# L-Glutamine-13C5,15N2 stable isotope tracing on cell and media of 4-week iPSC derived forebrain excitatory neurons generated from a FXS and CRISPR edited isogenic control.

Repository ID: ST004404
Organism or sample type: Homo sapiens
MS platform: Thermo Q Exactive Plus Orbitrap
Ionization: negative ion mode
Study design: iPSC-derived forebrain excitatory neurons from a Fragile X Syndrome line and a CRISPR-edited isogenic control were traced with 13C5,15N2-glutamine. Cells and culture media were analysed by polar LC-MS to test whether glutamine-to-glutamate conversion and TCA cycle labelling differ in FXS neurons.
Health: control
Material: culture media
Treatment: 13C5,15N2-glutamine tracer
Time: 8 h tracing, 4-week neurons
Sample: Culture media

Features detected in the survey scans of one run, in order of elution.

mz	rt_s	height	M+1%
259.971	552	3.1e5	-
193.035	552	2.5e5	-
281.031	552	1.7e5	-
400.990	552	1.0e5	-
275.125	552	1.8e5	15
136.023	553	5.6e5	-
347.040	553	2.3e5	8
297.956	553	1.4e5	-
252.924	553	9.3e4	-
234.914	553	8.9e4	-
467.092	554	2.0e5	25
237.989	555	6.7e5	-
229.012	555	6.2e5	6
357.948	555	2.1e5	-
266.968	555	1.3e5	-
314.880	555	8.5e4	-
261.029	555	7.4e4	-
377.922	555	7.6e4	-
121.040	556	6.4e5	-
326.989	556	1.4e5	-
121.051	558	7.7e5	-
163.062	558	7.6e5	-
105.045	558	7.4e5	-
159.067	558	7.0e5	-
147.067	558	6.4e5	-
150.066	558	6.2e5	-
107.024	558	6.2e5	-
124.050	558	6.0e5	-
90.008	558	5.8e5	-
175.062	558	5.7e5	-
186.078	558	5.7e5	-
162.066	558	4.9e5	-
108.019	558	4.4e5	-
187.062	558	4.3e5	-
110.035	558	4.2e5	-
202.073	558	4.2e5	-
149.046	558	4.2e5	-
160.051	558	4.1e5	-
189.077	558	4.0e5	-
172.062	558	4.0e5	-
